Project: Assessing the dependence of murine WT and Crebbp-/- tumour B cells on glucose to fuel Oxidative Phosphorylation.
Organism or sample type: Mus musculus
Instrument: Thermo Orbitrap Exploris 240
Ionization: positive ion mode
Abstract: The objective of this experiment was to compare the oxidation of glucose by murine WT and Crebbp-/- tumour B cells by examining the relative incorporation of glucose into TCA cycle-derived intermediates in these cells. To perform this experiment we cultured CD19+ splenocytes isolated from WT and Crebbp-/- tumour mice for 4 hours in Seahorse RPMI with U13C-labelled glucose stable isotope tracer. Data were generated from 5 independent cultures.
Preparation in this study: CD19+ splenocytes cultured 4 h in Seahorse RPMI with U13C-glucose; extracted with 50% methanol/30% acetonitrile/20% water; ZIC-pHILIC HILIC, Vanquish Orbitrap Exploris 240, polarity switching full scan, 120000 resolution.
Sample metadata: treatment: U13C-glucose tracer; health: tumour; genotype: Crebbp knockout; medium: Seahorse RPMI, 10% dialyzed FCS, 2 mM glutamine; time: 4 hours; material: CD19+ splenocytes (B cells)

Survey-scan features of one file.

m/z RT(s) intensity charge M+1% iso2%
816.787 924 1.3e5 - - -
524.821 924 1.2e5 - - -
568.785 924 9.1e4 - - -
692.786 924 9.1e4 - - -
396.875 924 8.6e4 - - -
754.786 924 8.3e4 - - -
608.803 924 7.3e4 - - -
838.768 924 7.2e4 - - -
827.778 924 6.3e4 - - -
714.769 924 6.2e4 - - -
546.803 924 5.6e4 - - -
290.884 925 9.3e5 - - -
356.856 925 4.9e5 - - -
334.874 925 3.6e5 - - -
396.849 925 3.0e5 - - -
542.858 925 2.1e5 - - -
462.821 925 2.1e5 - - -
440.838 925 1.8e5 - - -
502.839 925 1.8e5 - - -
418.857 925 1.7e5 - - -
564.839 925 1.4e5 - - -
312.892 925 1.4e5 - - -
480.857 925 1.2e5 - - -
212.088 925 1.1e5 - - -
832.761 925 9.6e4 - - -
626.840 925 8.0e4 - - -
710.822 925 7.2e4 - - -
630.786 925 7.0e4 - - -
292.882 925 5.9e4 - - -
708.759 925 5.3e4 - - -
412.823 926 1.9e5 - - -
664.796 926 1.3e5 - - -
268.902 926 1.1e5 - - -
580.813 926 1.0e5 - - -
686.778 926 9.2e4 - - -
224.912 926 9.0e4 - - -
748.778 926 8.8e4 - - -
770.760 926 6.9e4 - - -
584.759 926 6.2e4 - - -
624.778 926 5.7e4 - - -
518.787 926 5.5e4 - - -
372.830 927 3.1e5 - - -
478.794 927 1.6e5 - - -
558.831 927 1.4e5 - - -
496.831 927 1.2e5 - - -
434.830 927 1.1e5 - - -
456.812 927 1.0e5 - - -
518.813 927 1.0e5 - - -
602.796 927 9.0e4 - - -
702.752 927 7.9e4 - - -
764.752 927 7.4e4 - - -
540.795 927 7.2e4 - - -
786.734 927 6.0e4 - - -
848.734 927 5.5e4 - - -
194.118 928 1.2e6 - - -
94.930 928 1.0e6 - - -
176.875 928 8.4e5 - - -
306.858 928 6.2e5 - - -
350.848 928 2.8e5 - - -
328.866 928 1.1e5 - - -
680.770 928 1.0e5 - - -
494.768 928 1.0e5 - - -
308.856 928 9.1e4 - - -
412.849 928 8.1e4 - - -
618.769 928 7.4e4 - - -
472.786 928 6.7e4 - - -
864.708 928 6.4e4 - - -
802.708 928 6.1e4 - - -
266.866 929 1.1e6 1 3 15
95.061 929 9.2e5 - - -
118.086 929 6.9e5 - - -
388.804 929 1.9e5 - - -
80.954 929 1.4e5 - - -
428.797 929 1.3e5 - - -
186.918 929 1.1e5 - - -
696.744 929 1.1e5 - - -
780.726 929 7.9e4 - - -
534.787 929 7.9e4 - - -
718.726 929 6.7e4 - - -
213.101 929 6.1e4 - - -
574.805 930 1.3e5 - - -
596.787 930 1.2e5 - - -
324.830 930 1.1e5 - - -
450.804 930 1.0e5 - - -
444.770 930 7.9e4 - - -
510.742 930 7.9e4 - - -
512.805 930 7.8e4 - - -
550.761 930 6.9e4 - - -
368.820 930 5.8e4 - - -
284.876 930 5.8e4 - - -
322.832 931 4.1e5 - - -
366.822 931 2.4e5 - - -
404.778 931 1.4e5 - - -
612.761 931 1.3e5 - - -
712.718 931 1.2e5 1 23 -
750.673 931 8.9e4 - - -
488.760 931 8.2e4 - - -
734.699 931 8.0e4 - - -
812.674 931 7.6e4 1 52 -
650.717 931 6.4e4 - - -
634.743 931 6.4e4 - - -
526.716 931 6.0e4 - - -
690.736 931 5.3e4 - - -
282.840 931 1.0e6 1 2 22
200.894 931 9.8e5 - - -
590.779 931 1.7e5 - - -
628.735 931 1.6e5 - - -
202.892 931 1.4e5 - - -
344.840 931 1.2e5 - - -
428.822 931 1.1e5 - - -
528.779 931 9.5e4 - - -
796.700 931 7.7e4 - - -
504.735 931 7.6e4 - - -
194.118 932 1.1e6 - - -
466.778 932 1.0e5 - - -
382.796 933 2.5e5 - - -
218.866 933 1.9e5 - - -
360.814 933 1.3e5 - - -
608.751 933 7.2e4 - - -
138.920 933 6.9e4 - - -
216.868 934 7.8e5 - - -
96.928 934 5.4e5 - - -
338.806 934 3.0e5 - - -
232.842 934 2.3e5 - - -
354.780 934 1.8e5 - - -
728.692 934 1.2e5 - - -
420.752 934 1.0e5 - - -
660.683 934 9.8e4 - - -
376.788 934 8.9e4 - - -
316.786 934 7.9e4 - - -
828.648 934 7.8e4 1 56 60
260.858 934 7.7e4 - - -
234.840 934 7.1e4 - - -
666.691 934 6.7e4 - - -
288.007 934 6.1e4 - - -
180.872 934 6.0e4 - - -
730.690 934 5.7e4 - - -
522.771 934 5.5e4 - - -
546.751 934 5.4e4 - - -
298.814 935 8.2e5 - - -
421.174 935 3.8e5 1 20 -
300.812 935 2.5e5 - - -
314.788 935 2.5e5 - - -
252.049 935 2.5e5 - - -
606.753 935 1.8e5 - - -
398.770 935 1.6e5 - - -
444.796 935 1.5e5 - - -
644.709 935 1.5e5 1 22 42
212.088 935 1.4e5 - - -
460.770 935 1.3e5 - - -
622.727 935 1.2e5 - - -
744.666 935 1.1e5 - - -
544.753 935 9.9e4 - - -
482.752 935 9.7e4 - - -
340.804 935 9.3e4 - - -
276.832 935 8.0e4 - - -
560.727 935 7.9e4 - - -
582.708 935 7.3e4 - - -
400.768 935 7.3e4 - - -
566.735 935 6.9e4 - - -
766.648 935 6.8e4 1 46 47
782.621 935 6.8e4 - - -
356.778 935 6.8e4 - - -
746.664 935 6.6e4 - - -
460.744 935 6.4e4 - - -
520.709 935 6.1e4 - - -
462.768 935 5.8e4 - - -
506.797 935 5.6e4 - - -
498.726 935 5.4e4 - - -
476.744 935 5.1e4 - - -
243.981 936 2.4e5 - - -
198.923 936 1.3e5 - - -
384.794 936 8.3e4 - - -
682.665 936 5.6e4 - - -
370.754 936 5.1e4 - - -
630.733 937 5.2e4 - - -
101.079 938 3.9e5 - - -
332.162 938 7.2e4 - - -
214.091 939 8.7e5 - - -
251.054 939 3.1e5 1 11 -
277.095 939 1.2e5 - - -
232.040 939 9.6e4 - - -
250.048 940 8.1e4 - - -
252.047 942 8.8e4 - - -
212.088 944 1.8e5 - - -
144.927 945 7.3e5 - - -
372.830 945 1.2e5 - - -
95.061 946 7.9e5 - - -
194.085 946 5.9e5 - - -
334.874 946 8.9e4 - - -
196.878 946 6.0e4 - - -
250.892 947 4.8e5 - - -
356.856 947 8.3e4 - - -
290.884 948 2.3e5 - - -
327.008 948 5.6e4 - - -
180.904 949 1.1e5 - - -
234.869 949 7.6e4 - - -
300.841 949 7.6e4 - - -
258.852 949 6.2e4 - - -
212.090 950 2.4e5 - - -
223.144 950 7.5e4 - - -
202.886 950 5.8e4 - - -
272.033 951 5.9e4 - - -
196.938 951 5.6e4 - - -
218.892 951 5.1e4 - - -
178.903 953 1.0e5 - - -
274.910 953 8.1e4 - - -
242.911 953 7.5e4 - - -
250.048 953 6.8e4 - - -
228.007 953 6.7e4 - - -
222.917 953 5.6e4 - - -
95.061 953 8.9e5 - - -
284.867 953 1.1e5 - - -
144.927 954 6.9e5 - - -
128.954 954 5.2e5 - - -
234.918 954 1.9e5 - - -
168.946 954 1.4e5 - - -
180.904 954 1.1e5 - - -
242.878 954 5.6e4 - - -
202.918 956 8.8e4 - - -
312.026 956 6.8e4 - - -
123.040 956 2.0e5 - - -
95.061 957 7.7e5 - - -
218.895 957 1.6e5 - - -
180.904 957 9.9e4 - - -
212.089 958 2.2e5 - - -
209.069 958 8.4e4 - - -
194.118 960 1.1e6 - - -
215.094 961 1.1e5 - - -
461.139 962 2.3e5 - - -
140.972 963 6.0e4 - - -
212.137 964 5.1e4 - - -
95.061 966 8.0e5 - - -
228.196 966 2.2e5 - - -
128.954 967 4.9e5 - - -
164.930 967 1.2e5 - - -
296.052 967 1.2e5 - - -
212.034 967 1.0e5 - - -
268.893 969 1.0e5 - - -
202.922 970 2.3e5 - - -
186.912 970 7.2e4 - - -
362.898 970 6.1e4 - - -
226.937 971 6.5e4 - - -
277.199 971 6.2e4 - - -
186.944 972 1.2e5 - - -
263.146 972 1.0e5 - - -
296.926 973 9.7e4 - - -
224.128 974 5.9e4 - - -
194.085 975 8.8e5 - - -
198.124 975 8.1e4 - - -
218.949 976 8.2e4 - - -
194.118 977 1.1e6 - - -
186.124 977 2.9e5 - - -
102.055 978 2.7e5 - - -
143.040 978 6.1e4 - - -
128.954 979 3.3e5 - - -
710.221 979 5.4e4 - - -
101.079 980 3.8e5 - - -
95.061 981 7.3e5 - - -
142.948 981 8.7e4 - - -
118.086 983 5.8e5 - - -
95.061 985 8.2e5 - - -
212.138 986 5.3e4 - - -
162.929 987 1.8e5 - - -
137.984 987 7.4e4 - - -
329.005 987 5.9e4 - - -
98.071 988 8.7e4 - - -
339.621 989 1.1e5 - - -
194.085 990 1.0e6 - - -
406.203 991 7.3e4 - - -
118.086 992 5.6e5 - - -
101.079 992 3.6e5 - - -
123.040 992 3.0e5 - - -
297.960 993 6.8e4 - - -
354.036 993 6.1e4 - - -
212.089 995 3.0e5 - - -
186.124 995 2.6e5 - - -
100.077 995 1.5e5 - - -
194.118 996 1.1e6 - - -
600.284 996 2.0e5 - - -
252.049 996 6.6e4 - - -
219.983 996 5.2e4 - - -
95.061 997 7.9e5 - - -
118.086 997 5.6e5 1 8 -
123.040 997 3.0e5 1 17 -
120.972 997 7.9e4 - - -
231.134 997 7.3e4 - - -
194.085 998 1.0e6 - - -
101.079 998 3.7e5 1 5 -
92.071 998 5.2e4 - - -
118.086 1001 6.1e5 - - -
512.235 1002 9.8e4 - - -
502.728 1003 1.4e5 - - -
122.006 1004 1.1e5 - - -
407.193 1005 8.3e4 - - -
118.086 1007 5.9e5 - - -
194.118 1009 1.1e6 - - -
406.691 1009 3.1e5 - - -
397.686 1009 1.3e5 - - -
101.079 1011 3.6e5 - - -
445.165 1013 8.8e5 - - -
406.189 1014 9.8e5 - - -
118.086 1014 5.8e5 - - -
252.049 1015 5.7e4 - - -
123.040 1016 3.0e5 1 16 -
217.950 1017 5.9e4 - - -
212.089 1018 3.5e5 - - -
511.733 1019 2.1e5 - - -
212.138 1019 6.4e4 - - -
212.109 1019 5.9e4 - - -
601.287 1020 5.3e4 - - -
95.061 1021 7.4e5 - - -
656.253 1021 2.8e5 1 27 -
212.053 1021 6.0e4 - - -
118.086 1023 5.6e5 - - -
175.133 1023 6.6e4 - - -
343.165 1024 5.9e4 - - -
186.124 1025 2.5e5 - - -
215.094 1025 1.9e5 - - -
446.169 1025 1.4e5 1 18 -
102.055 1027 3.2e5 - - -
123.040 1027 3.1e5 1 14 -
236.073 1027 2.2e5 - - -
101.079 1028 3.6e5 - - -
212.051 1029 7.5e4 - - -
252.049 1030 5.9e4 - - -
229.155 1030 5.2e4 - - -
162.929 1031 1.6e5 - - -
98.071 1031 8.4e4 - - -
152.047 1031 8.4e4 - - -
239.139 1032 6.3e5 - - -
212.089 1032 3.5e5 - - -
97.991 1033 4.0e5 - - -
136.950 1033 5.3e4 - - -
95.061 1035 7.8e5 1 7 -
214.099 1035 4.3e5 - - -
407.193 1035 7.2e4 - - -
118.086 1036 5.7e5 - - -
397.184 1037 3.4e5 - - -
447.161 1037 8.3e4 - - -
194.118 1038 1.0e6 - - -
212.139 1038 5.5e4 - - -
112.087 1039 1.1e6 - - -
709.935 1039 5.3e4 - - -
212.137 1042 7.1e4 - - -
194.118 1043 1.1e6 - - -
101.079 1043 3.8e5 1 6 -
212.108 1043 8.7e4 - - -
220.920 1043 5.9e4 - - -
578.274 1043 5.2e4 - - -
118.086 1044 5.7e5 - - -
100.078 1044 1.1e5 - - -
423.183 1045 5.5e5 - - -
123.040 1045 3.2e5 - - -
212.084 1045 9.5e4 - - -
503.230 1046 6.6e4 - - -
315.159 1047 2.3e5 - - -
374.903 1047 8.3e4 - - -
425.179 1047 5.3e4 - - -
101.079 1048 3.8e5 - - -
186.124 1050 2.6e5 - - -
102.055 1051 2.9e5 - - -
215.094 1051 2.1e5 - - -
172.116 1052 2.3e5 1 12 -
424.187 1052 9.0e4 - - -
351.938 1053 8.5e4 - - -
195.088 1054 1.1e5 - - -
141.051 1054 5.8e4 - - -
120.066 1054 5.2e4 - - -
194.118 1055 1.1e6 - - -
118.086 1055 5.9e5 - - -
186.124 1055 2.6e5 - - -
323.175 1056 7.1e4 - - -
382.201 1057 1.6e5 1 18 -
196.080 1057 6.8e4 - - -
212.088 1058 4.0e5 - - -
366.211 1061 5.4e4 - - -
194.118 1063 9.7e5 - - -
174.001 1064 6.3e4 - - -
95.061 1066 6.8e5 - - -
118.086 1066 5.8e5 - - -
100.077 1066 1.2e5 - - -
212.137 1066 8.2e4 - - -
710.078 1066 5.1e4 - - -
212.081 1067 7.2e4 - - -
212.111 1067 6.0e4 - - -
175.133 1067 5.5e4 - - -
203.007 1068 6.0e4 - - -
194.118 1071 9.9e5 - - -
102.055 1072 3.2e5 - - -
273.960 1073 1.3e5 - - -
95.061 1078 6.7e5 - - -
482.231 1078 1.0e5 - - -
186.124 1079 2.9e5 - - -
273.139 1079 1.1e5 - - -
253.133 1079 9.0e4 - - -
256.984 1080 5.2e4 - - -
118.086 1081 5.5e5 - - -
272.147 1081 1.8e5 1 13 -
100.074 1082 6.0e4 - - -
